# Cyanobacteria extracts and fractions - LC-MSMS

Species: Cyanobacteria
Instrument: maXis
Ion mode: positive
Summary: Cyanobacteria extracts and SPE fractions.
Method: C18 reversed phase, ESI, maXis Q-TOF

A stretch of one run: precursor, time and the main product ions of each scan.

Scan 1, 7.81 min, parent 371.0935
73.016 24
91.029 7
149.022 11
167.037 7
225.027 4
250.952 6
266.986 56
267.986 10
268.967 20
269.966 7
270.962 4
281.039 17
282.038 4
283.020 11
284.998 100
285.997 23
286.994 14
299.050 37
300.051 7
301.047 4
303.010 8
355.062 11
356.064 4

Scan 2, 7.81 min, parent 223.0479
73.016 4
132.990 3
151.002 8
169.015 6
190.983 64
191.982 8
192.980 9
196.957 4
207.015 83
208.016 17
208.995 100
209.996 15
210.992 10

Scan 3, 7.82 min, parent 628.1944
73.016 6
149.023 5
167.035 6
207.015 4
223.047 46
224.048 9
225.028 21
226.029 5
266.986 11
281.039 13
282.039 3
284.998 36
285.998 8
286.995 5
297.071 7
299.051 39
300.051 11
301.049 6
303.010 3
341.009 8
355.061 100
356.062 35
357.060 19
358.059 4
359.021 24
360.021 6
361.020 4
371.093 19
372.094 6
373.081 5
429.084 9
430.084 3

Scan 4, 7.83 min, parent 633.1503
223.048 1
224.049 1
225.042 1
284.997 1
285.998 1
286.995 1
299.050 1
300.053 1
301.048 1
355.061 2
356.062 1
357.059 3
358.059 1
359.021 1
361.019 1
373.090 1
633.150 100

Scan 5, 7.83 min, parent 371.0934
73.016 22
91.029 6
147.044 4
149.023 8
151.002 4
167.035 9
169.014 4
225.027 5
250.952 7
265.009 4
266.986 58
267.987 9
268.967 29
269.967 8
270.961 3
281.039 15
283.018 14
284.018 3
284.998 100
286.000 21
286.996 15
299.051 43
300.050 8
301.045 7
303.007 8
355.061 7

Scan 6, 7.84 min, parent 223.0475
73.016 7
91.029 3
132.992 5
151.002 10
155.954 4
169.019 6
189.004 5
190.983 67
191.983 8
192.979 5
194.979 5
196.958 6
207.015 92
208.015 7
208.995 100
209.996 12
210.989 7
214.969 4

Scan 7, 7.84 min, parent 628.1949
73.016 6
167.036 6
207.017 8
223.048 81
224.047 14
225.029 32
226.028 9
227.027 4
266.987 18
268.982 5
281.041 21
282.040 7
283.035 5
284.998 49
286.000 13
286.995 9
297.072 10
299.050 65
300.051 15
301.048 5
303.010 8
341.007 12
343.007 5
355.061 100
356.063 35
357.060 22
358.059 6
359.022 39
360.022 10
361.021 5
371.095 21
372.089 6
373.075 6
429.080 6
430.081 6
625.029 5

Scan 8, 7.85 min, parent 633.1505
184.868 1
223.047 1
300.056 1
301.050 1
355.061 1
356.062 1
357.060 2
633.151 100

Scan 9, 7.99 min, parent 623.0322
269.925 5
289.931 7
290.917 4
329.950 4
331.944 11
351.951 8
353.947 4
373.957 4
393.964 20
395.960 4
413.971 14
415.967 12
455.982 18
457.978 7
475.989 22
477.985 33
478.983 4
540.004 92
541.007 12
558.015 28
559.016 4
623.031 100

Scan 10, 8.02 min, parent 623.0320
289.933 4
331.944 8
351.951 7
393.963 14
413.971 10
415.967 9
455.983 15
457.977 4
475.989 15
477.986 27
540.004 71
541.008 8
558.015 24
623.032 100

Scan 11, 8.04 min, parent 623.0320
269.924 4
289.932 5
331.944 9
351.952 6
353.946 3
393.964 17
413.971 10
415.966 10
455.982 14
457.979 5
475.990 16
477.985 29
540.004 78
541.007 9
558.015 24
623.032 100

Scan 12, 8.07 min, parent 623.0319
289.931 7
331.943 9
351.952 8
353.947 4
393.964 20
395.958 4
413.972 13
415.968 13
455.983 17
457.980 5
475.989 19
477.986 34
478.986 4
540.004 89
541.006 9
558.015 27
559.020 4
623.031 100

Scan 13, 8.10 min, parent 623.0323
125.967 3
269.925 3
287.934 4
289.932 6
331.944 10
351.951 7
353.946 3
393.964 16
395.961 3
413.971 11
415.966 10
455.983 15
457.981 5
475.990 17
477.985 31
478.986 4
540.004 83
541.008 8
558.016 28
623.031 100

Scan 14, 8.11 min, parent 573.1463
80.919 3
184.870 17
200.935 5
284.804 4
301.042 5
346.781 12
357.059 3
437.192 3
489.995 3
573.147 100

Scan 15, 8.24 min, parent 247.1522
124.062 100
148.065 22
165.092 13
192.070 5

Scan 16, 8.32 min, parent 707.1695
80.918 2
168.033 1
184.870 2
200.933 2
225.045 1
226.935 1
227.028 1
282.807 1
283.034 1
284.803 1
285.801 1
299.051 1
301.047 1
320.847 1
339.183 1
346.777 1
355.064 1
356.059 3
357.057 2
358.060 1
401.221 1
431.101 1
446.705 1
504.668 1
704.708 1
707.170 100

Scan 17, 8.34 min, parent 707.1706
223.049 1
225.044 1
281.040 1
299.053 1
300.050 1
301.051 1
355.061 1
356.063 1
357.060 2
359.022 1
360.022 1
361.018 1
373.094 1
431.084 1
707.170 100

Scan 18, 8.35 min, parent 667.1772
73.016 8
91.029 5
147.044 9
149.023 23
167.035 20
207.015 5
221.069 10
225.027 25
226.028 5
239.080 23
240.081 5
241.078 4
266.986 5
281.038 7
284.997 18
285.996 5
286.997 3
299.051 18
300.053 4
324.975 4
341.008 41
342.009 15
343.002 8
355.061 32
356.063 8
357.059 5
359.020 100
360.020 32
361.018 18
362.019 4
400.977 5
418.988 5
429.083 31
430.083 12
431.081 6

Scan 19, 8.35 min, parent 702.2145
73.016 5
149.024 6
167.035 6
207.015 4
223.048 37
224.048 8
225.028 13
266.985 9
281.039 14
282.041 4
284.998 28
285.997 8
286.995 4
297.071 9
298.070 4
299.050 42
300.051 11
301.049 7
341.008 16
342.009 5
355.062 100
356.062 35
357.059 19
358.059 4
359.021 40
360.020 14
361.019 7
371.093 25
372.095 8
373.081 7
429.084 26
430.083 10
431.081 7
445.114 9
446.119 3

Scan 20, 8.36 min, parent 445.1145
73.016 27
91.028 7
147.044 30
148.045 4
149.023 56
150.024 5
167.036 46
168.035 10
169.034 5
207.015 16
208.016 4
223.048 7
225.027 55
226.029 11
227.010 6
227.027 6
239.082 4
284.997 10
299.052 8
300.048 4
324.976 17
325.978 6
326.974 5
341.009 47
342.010 15
342.992 26
343.991 8
344.984 5
359.021 100
360.021 35
361.017 19

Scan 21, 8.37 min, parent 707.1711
223.048 1
224.049 1
225.044 1
281.040 1
284.998 1
285.998 1
286.995 1
299.052 1
300.051 1
301.049 1
343.008 1
355.061 2
356.062 2
357.060 3
358.060 1
359.021 1
360.022 1
361.018 1
373.090 1
431.081 1
707.170 100

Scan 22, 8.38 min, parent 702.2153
73.016 5
149.023 9
167.035 7
223.048 42
224.049 9
225.028 15
226.028 3
266.986 9
281.039 13
282.039 4
284.998 28
285.997 7
286.996 4
297.071 10
299.051 44
300.051 12
301.050 7
341.009 15
342.009 5
343.004 3
355.062 100
356.062 34
357.059 18
358.060 4
359.020 41
360.021 13
361.018 8
371.093 26
372.094 8
373.082 7
429.083 22
430.084 9
431.081 6
445.115 6
446.116 3

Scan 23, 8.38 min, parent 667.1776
73.016 11
91.030 3
147.044 8
149.023 19
167.035 21
207.016 6
221.068 12
223.048 3
225.027 27
226.028 6
239.080 26
240.082 6
266.986 6
281.038 6
284.998 17
285.997 5
299.051 16
300.052 4
341.009 38
342.009 12
343.001 7
355.062 30
356.061 9
357.060 6
359.020 100
360.021 28
361.018 17
400.979 5
418.989 5
429.083 20
430.086 9
431.081 6

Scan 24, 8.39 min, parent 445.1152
73.016 27
91.029 20
147.043 34
148.043 5
149.023 62
150.022 6
151.018 6
167.035 64
168.037 9
184.868 5
207.017 16
223.047 10
225.027 62
226.029 13
227.025 8
239.079 6
266.985 4
281.037 5
282.038 5
284.998 7
299.050 16
300.052 3
324.978 27
325.982 5
326.973 5
341.010 30
342.010 18
342.988 27
343.992 9
344.984 4
359.019 100
360.022 41
361.017 23
362.016 3
429.079 4
443.318 3

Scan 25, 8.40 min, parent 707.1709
223.049 1
224.049 1
225.044 1
283.038 1
284.997 1
286.994 1
299.049 1
300.052 1
301.049 2
355.062 2
356.063 2
357.059 3
358.059 1
359.023 1
360.020 1
361.020 1
373.090 1
431.081 1
707.170 100

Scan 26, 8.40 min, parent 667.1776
73.017 10
91.029 6
147.044 7
149.024 12
150.024 4
167.035 17
184.870 5
207.014 4
221.070 12
225.027 32
226.029 9
227.024 4
239.081 23
240.083 10
266.985 6
281.040 8
284.799 11
284.999 11
285.996 8
299.049 19
341.009 30
342.008 7
343.005 6
355.061 25
356.063 7
357.053 4
359.020 100
360.021 34
361.018 14
362.011 4
400.980 4
418.989 7
429.084 24
430.084 11
431.081 7
622.028 10

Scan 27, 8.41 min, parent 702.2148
91.031 4
149.022 6
167.035 11
207.020 3
223.047 45
224.051 6
225.030 15
239.079 4
266.987 12
268.961 4
281.038 14
284.803 6
284.996 29
285.998 6
286.994 6
297.069 8
299.050 43
300.053 10
303.013 4
341.011 15
342.009 4
346.780 6
355.062 100
356.064 32
357.060 23
358.060 4
359.022 44
360.022 8
361.017 9
371.093 23
372.092 7
373.091 11
429.079 15
430.088 9
431.081 4
445.122 6

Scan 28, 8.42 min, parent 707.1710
184.869 1
200.932 1
223.047 2
224.049 1
225.046 1
287.000 1
299.049 1
300.049 1
301.050 1
355.061 2
356.064 1
357.061 2
358.059 1
359.022 1
359.058 1
361.021 1
372.103 1
430.084 1
707.170 100

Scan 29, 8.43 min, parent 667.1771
73.017 9
91.027 8
147.041 12
147.993 9
149.024 20
167.035 19
184.870 8
221.070 8
222.065 9
225.027 28
226.935 10
239.079 24
240.077 12
266.983 9
284.802 15
285.003 15
285.801 9
286.799 7
299.051 19
300.054 16
301.050 8
341.010 50
342.005 9
343.002 15
355.061 38
356.062 10
357.066 10
359.020 100
360.022 34
361.017 21
429.083 40
430.079 17
431.083 10
540.462 8
622.032 26
665.494 9

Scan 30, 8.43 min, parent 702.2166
73.016 6
91.031 5
147.046 4
149.029 5
167.035 6
184.872 10
207.016 6
223.047 23
224.046 5
225.030 16
226.025 5
266.985 8
267.990 7
281.040 19
282.038 5
284.801 14
285.000 26
286.993 6
297.071 11
299.052 34
300.054 13
301.044 9
341.010 12
342.013 5
355.060 100
356.064 41
357.060 22
359.018 44
360.024 13
361.019 13
371.090 23
372.095 10
373.080 6
429.081 19
430.089 6
445.116 6

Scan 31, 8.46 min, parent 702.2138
128.924 9
149.021 19
182.875 9
184.870 43
208.871 13
223.048 78
224.048 14
225.027 16
226.078 9
226.934 39
239.083 9
242.832 9
281.038 12
284.806 9
284.995 21
286.002 17
286.998 21
297.077 16
299.051 58
300.061 11
303.010 9
339.022 9
339.184 17
341.009 18
352.796 11
355.063 100
356.066 34
357.052 14
359.020 69
360.014 17
361.020 11
371.095 33
372.090 14
429.084 24
431.084 12
445.117 12

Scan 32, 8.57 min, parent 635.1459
90.948 6
162.884 9
184.871 26
185.866 7
223.054 5
225.047 7
242.829 6
284.801 43
285.804 10
342.766 6
353.798 5
357.064 7
446.694 6
465.237 6
633.147 49
633.430 7
635.143 100

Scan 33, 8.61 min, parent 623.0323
289.931 4
331.945 10
351.952 7
353.949 4
393.963 15
395.959 4
413.972 12
415.967 11
455.984 15
457.981 4
475.991 16
477.985 30
540.004 78
541.005 9
558.015 24
623.032 100

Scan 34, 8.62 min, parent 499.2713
80.917 6
90.948 9
107.942 5
158.943 8
162.887 11
182.874 4
184.869 21
223.055 4
226.936 6
242.834 6
252.859 4
284.807 6
496.544 4
497.384 9
499.271 100

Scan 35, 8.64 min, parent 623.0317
269.923 5
287.936 5
289.931 7
290.918 4
291.926 3
331.946 9
333.941 5
351.951 8
353.948 4
393.964 19
395.959 4
413.971 12
415.966 12
455.984 18
457.979 5
475.991 18
477.985 33
540.004 89
541.007 11
558.015 26
623.032 100

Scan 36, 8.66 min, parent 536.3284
91.025 7
147.095 14
182.875 5
184.870 25
223.047 17
226.028 6
253.001 6
253.028 59
254.031 9
256.253 6
264.252 20
271.050 8
282.267 60
283.267 24
284.281 7
284.799 18
285.008 8
285.822 7
299.053 6
299.292 8
309.094 100
310.098 21
325.802 6
327.102 12
342.762 5
346.786 5
352.788 9
355.061 11
365.159 92
366.165 20
383.168 14
421.224 13
477.299 6
499.272 60

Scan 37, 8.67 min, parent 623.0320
269.922 4
287.934 4
289.932 4
329.946 4
331.944 10
351.952 6
353.947 4
373.960 4
393.964 18
413.970 11
415.967 12
455.983 15
457.981 5
475.990 17
477.985 30
540.004 82
541.004 10
558.015 25
623.032 100

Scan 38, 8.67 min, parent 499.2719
80.916 7
90.948 15
107.939 5
162.885 5
184.870 42
185.871 8
226.937 12
282.809 6
284.799 15
286.805 5
295.085 5
339.183 8
346.772 6
499.272 100

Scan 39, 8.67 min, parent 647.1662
80.917 2
149.023 3
158.942 4
182.873 2
184.870 6
216.912 2
223.050 3
237.064 5
238.064 3
239.063 3
242.831 2
262.242 4
263.245 3
282.039 2
284.803 8
285.806 2
299.047 2
301.048 2
309.842 2
342.763 2
343.001 2
356.062 3
357.059 8
357.193 2
359.049 2
360.017 2
361.014 2
432.082 2
500.482 4
501.483 3
518.493 2
519.493 7
520.496 3
521.498 3
647.168 100

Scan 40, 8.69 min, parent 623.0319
287.935 4
289.931 6
331.943 12
351.951 7
393.963 20
395.960 5
413.970 11
415.966 14
455.982 19
457.980 4
475.990 21
477.985 34
478.982 4
540.004 84
541.007 10
558.015 30
623.031 100
